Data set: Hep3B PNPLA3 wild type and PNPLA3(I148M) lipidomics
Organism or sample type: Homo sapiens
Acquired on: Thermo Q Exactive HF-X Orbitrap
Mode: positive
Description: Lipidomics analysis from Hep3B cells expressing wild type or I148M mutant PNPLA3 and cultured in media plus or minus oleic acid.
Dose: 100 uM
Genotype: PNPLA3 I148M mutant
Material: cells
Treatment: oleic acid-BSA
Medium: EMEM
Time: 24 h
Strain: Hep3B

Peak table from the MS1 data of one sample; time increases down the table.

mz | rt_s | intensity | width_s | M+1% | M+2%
1908.7877 | 1349 | 8.7e5 | 4 | - | -
1028.9614 | 1349 | 3.1e6 | 6 | 75 | 43
663.6292 | 1349 | 1.9e6 | 6 | 48 | -
944.9008 | 1349 | 6.3e5 | 5 | - | -
906.8848 | 1350 | 1.1e6 | 6 | 69 | -
710.6808 | 1350 | 8.7e5 | 7 | 56 | -
1403.3306 | 1350 | 6.5e5 | 4 | 93 | -
786.6004 | 1350 | 6.3e5 | 184 | 58 | -
1378.3163 | 1350 | 5.8e5 | 4 | - | -
941.8508 | 1351 | 3.7e6 | 5 | 68 | 23
992.9211 | 1351 | 1.6e6 | 4 | 59 | -
957.8245 | 1351 | 1.1e6 | 5 | 78 | 33
551.5034 | 1352 | 6.3e5 | 7 | 47 | -
826.7434 | 1353 | 4.5e6 | 5 | 58 | 22
972.9319 | 1354 | 6.7e5 | 5 | 61 | -
1067.9783 | 1355 | 8.0e5 | 6 | - | -
1172.9585 | 1355 | 6.4e5 | 5 | 89 | 34
1283.0687 | 1357 | 1.0e6 | 5 | 96 | 42
998.8911 | 1358 | 1.2e6 | 5 | 75 | -
760.6900 | 1358 | 6.3e5 | 15 | - | -
703.6540 | 1359 | 8.0e5 | 161 | - | -
1007.8999 | 1359 | 6.8e5 | 6 | 78 | 30
750.7123 | 1360 | 2.3e6 | 6 | - | -
1483.3904 | 1360 | 7.3e5 | 5 | 139 | -
1418.3455 | 1360 | 5.4e5 | 4 | - | -
951.8678 | 1360 | 4.9e5 | 4 | 63 | -
946.9159 | 1361 | 5.3e6 | 6 | 69 | 25
1047.9287 | 1361 | 9.7e5 | 6 | 68 | 33
760.5833 | 1361 | 9.6e5 | 167 | - | -
981.8837 | 1361 | 7.2e5 | 6 | 76 | -
663.6394 | 1361 | 6.9e5 | 147 | - | -
1069.9871 | 1361 | 6.8e5 | 8 | 82 | -
1068.9858 | 1361 | 5.0e5 | 16 | - | -
1098.9991 | 1361 | 4.8e5 | 6 | 71 | -
647.6334 | 1362 | 1.9e6 | 7 | 53 | 13
1263.1872 | 1362 | 1.4e6 | 6 | 103 | 50
903.8203 | 1363 | 1.8e6 | 42 | - | -
925.8547 | 1363 | 6.5e5 | 6 | 65 | -
905.8335 | 1363 | 4.8e5 | 16 | - | -
920.9002 | 1364 | 7.0e6 | 6 | 68 | 24
639.5821 | 1364 | 7.4e5 | 189 | - | -
950.9107 | 1365 | 5.2e6 | 6 | 64 | 22
730.6560 | 1366 | 1.7e6 | 9 | 26 | -
1212.9890 | 1366 | 1.6e6 | 5 | 94 | 47
621.6192 | 1366 | 1.4e6 | 8 | 48 | -
780.7221 | 1366 | 1.1e6 | 5 | 59 | -
760.6743 | 1366 | 9.2e5 | 26 | - | -
259.2418 | 1366 | 5.4e5 | 5 | - | -
1436.3094 | 1367 | 3.0e6 | 5 | 115 | 65
1076.0138 | 1367 | 1.6e6 | 5 | 96 | 35
1414.3335 | 1367 | 1.2e6 | 5 | 102 | 77
243.2108 | 1367 | 1.0e6 | 5 | - | -
257.2263 | 1367 | 9.3e5 | 5 | - | -
287.2730 | 1367 | 7.6e5 | 5 | - | -
215.1794 | 1367 | 6.5e5 | 5 | - | -
229.1949 | 1367 | 5.0e5 | 5 | - | -
1452.2891 | 1367 | 5.0e5 | 5 | 113 | 59
894.8843 | 1368 | 2.7e6 | 5 | 62 | 21
776.7276 | 1369 | 2.2e6 | 6 | 67 | 18
1457.3748 | 1369 | 2.1e6 | 6 | 128 | 91
751.7107 | 1369 | 2.1e6 | 8 | 47 | -
1483.3900 | 1369 | 1.0e6 | 5 | 108 | 65
750.7119 | 1370 | 2.3e6 | 7 | - | -
1021.9131 | 1372 | 1.7e6 | 6 | 72 | 24
1072.9837 | 1372 | 7.4e5 | 6 | 84 | 35
1040.9570 | 1372 | 5.6e5 | 6 | 60 | -
1037.8881 | 1372 | 5.3e5 | 6 | 73 | 33
802.7429 | 1373 | 1.2e6 | 7 | 77 | 18
995.8978 | 1374 | 2.3e6 | 6 | 73 | 25
1046.9680 | 1374 | 1.0e6 | 8 | 79 | 27
760.6900 | 1374 | 7.0e5 | 30 | - | -
1011.8676 | 1374 | 6.5e5 | 6 | 80 | -
828.7577 | 1375 | 5.8e5 | 6 | 62 | -
546.2849 | 1377 | 7.1e5 | 164 | - | -
370.3548 | 1378 | 3.1e6 | 6 | - | -
1379.3282 | 1378 | 2.9e6 | 5 | 97 | 54
934.9156 | 1378 | 7.9e5 | 7 | 63 | 22
698.6809 | 1378 | 6.3e5 | 6 | 62 | -
1384.2825 | 1378 | 5.1e5 | 5 | 96 | 47
969.8827 | 1379 | 1.6e6 | 7 | 62 | 25
1020.9529 | 1379 | 6.6e5 | 6 | 66 | -
383.3670 | 1379 | 5.3e5 | 7 | - | -
1420.3625 | 1380 | 4.9e5 | 6 | 59 | -
948.8739 | 1381 | 2.0e6 | 6 | 72 | 23
649.5919 | 1381 | 1.1e6 | 6 | 38 | -
1030.9743 | 1384 | 1.1e6 | 11 | 67 | 31
738.7124 | 1384 | 7.4e5 | 6 | - | -
1071.0051 | 1387 | 2.0e6 | 6 | 78 | 28
1004.9580 | 1389 | 1.8e6 | 7 | 69 | 29
974.9476 | 1389 | 6.9e5 | 8 | 71 | 33
1331.2498 | 1391 | 2.2e6 | 6 | 101 | 61
1241.0209 | 1391 | 1.1e6 | 6 | 91 | 43
948.9307 | 1394 | 1.2e6 | 8 | 58 | 30
778.7443 | 1394 | 5.9e5 | 7 | - | -
978.9413 | 1395 | 1.3e6 | 7 | 68 | 24
1044.9893 | 1398 | 2.3e6 | 12 | 81 | 33
922.9147 | 1398 | 9.9e5 | 6 | 68 | -
725.6876 | 1401 | 1.5e6 | 130 | - | -
808.7536 | 1401 | 1.1e6 | 7 | 62 | 19
257.2262 | 1401 | 6.8e5 | 5 | - | -
287.2730 | 1401 | 6.0e5 | 7 | - | -
215.1794 | 1401 | 5.8e5 | 4 | - | -
537.5064 | 1401 | 5.0e5 | 23 | - | -
1508.3499 | 1401 | 4.7e5 | 6 | 113 | 80
1492.3693 | 1402 | 2.7e6 | 6 | 122 | 76
1104.0449 | 1402 | 1.5e6 | 6 | 91 | 41
779.7391 | 1402 | 1.5e6 | 7 | 52 | 20
338.3414 | 1402 | 1.4e6 | 188 | - | -
1470.3965 | 1402 | 1.1e6 | 4 | 125 | 75
757.6836 | 1402 | 1.0e6 | 6 | 64 | -
243.2110 | 1402 | 8.3e5 | 5 | - | -
760.6744 | 1402 | 7.9e5 | 9 | - | -
773.6555 | 1402 | 5.1e5 | 7 | - | -
259.2418 | 1402 | 5.0e5 | 6 | - | -
1514.4360 | 1403 | 9.3e5 | 7 | 94 | 57
1281.0520 | 1405 | 4.4e6 | 6 | 99 | 46
1018.9732 | 1405 | 3.9e6 | 7 | 75 | 27
1513.4382 | 1405 | 6.1e5 | 5 | - | -
778.7440 | 1405 | 5.3e5 | 5 | - | -
992.9573 | 1411 | 3.6e6 | 6 | 76 | 28
369.3514 | 1417 | 4.2e6 | 8 | 28 | 4
1435.3901 | 1417 | 1.1e6 | 5 | 107 | 61
383.3667 | 1417 | 5.0e5 | 6 | - | -
1399.3119 | 1424 | 7.9e5 | 7 | 107 | 60
1073.0204 | 1429 | 6.4e5 | 8 | 72 | 31
760.6755 | 1433 | 5.7e5 | 8 | - | -
384.3255 | 1439 | 1.0e6 | 165 | - | -
369.3514 | 1442 | 6.8e6 | 6 | 31 | 5
1543.4846 | 1442 | 2.9e6 | 5 | 127 | 67
780.7589 | 1442 | 2.6e6 | 6 | 58 | 16
760.6754 | 1449 | 5.1e5 | 7 | - | -
1028.9151 | 1456 | 6.4e5 | 149 | - | -
211.1328 | 1459 | 7.5e5 | 192 | - | -
369.3513 | 1461 | 6.1e6 | 6 | 29 | 4
754.7434 | 1461 | 6.9e5 | 7 | 52 | -
1491.4527 | 1461 | 2.1e6 | 6 | 114 | 62
567.4768 | 1466 | 4.9e5 | 151 | - | -
717.6119 | 1471 | 9.1e5 | 162 | - | -
271.1514 | 1484 | 1.7e6 | 166 | - | -
213.1095 | 1492 | 4.8e5 | 160 | - | -
234.0971 | 1495 | 1.2e6 | 166 | - | -
760.6897 | 1495 | 7.7e5 | 95 | - | -
285.1307 | 1496 | 5.1e5 | 162 | - | -
708.6084 | 1501 | 5.9e5 | 110 | - | -
441.2974 | 1501 | 5.1e5 | 159 | 36 | -
213.0870 | 1502 | 1.4e6 | 4 | - | -
217.1046 | 1502 | 1.1e6 | 180 | - | -
215.1252 | 1502 | 6.0e5 | 103 | - | -
226.9516 | 1503 | 5.3e6 | 4 | 4 | -
294.9389 | 1503 | 1.4e6 | 5 | - | -
288.9221 | 1503 | 1.4e6 | 5 | - | -
362.9263 | 1503 | 1.3e6 | 4 | - | -
430.9138 | 1503 | 1.1e6 | 5 | - | -
242.9256 | 1503 | 8.6e5 | 5 | - | -
498.9014 | 1503 | 6.4e5 | 5 | - | -
356.9093 | 1503 | 6.0e5 | 5 | - | -
340.9319 | 1503 | 5.6e5 | 5 | - | -
424.8965 | 1503 | 5.2e5 | 5 | - | -
272.9444 | 1503 | 9.6e5 | 5 | 16 | 15
220.9347 | 1503 | 8.4e5 | 5 | - | -
204.9572 | 1503 | 4.8e5 | 5 | - | -
230.1239 | 1504 | 1.6e6 | 6 | 13 | 15
249.1547 | 1504 | 9.1e5 | 6 | 15 | 15
265.1322 | 1504 | 5.2e5 | 14 | - | -
211.0928 | 1505 | 5.2e5 | 10 | 11 | -
573.9002 | 1507 | 5.5e5 | 5 | - | -
379.0136 | 1507 | 4.7e5 | 5 | - | -
246.1013 | 1509 | 2.7e6 | 12 | 9 | -
205.0748 | 1509 | 5.5e5 | 14 | 9 | -
285.2171 | 1510 | 5.5e5 | 8 | 19 | -
227.0702 | 1511 | 3.9e6 | 16 | 10 | 1
316.0015 | 1511 | 6.5e5 | 15 | - | -
296.9705 | 1517 | 5.0e5 | 18 | - | -
208.0393 | 1518 | 1.8e6 | 25 | 8 | -
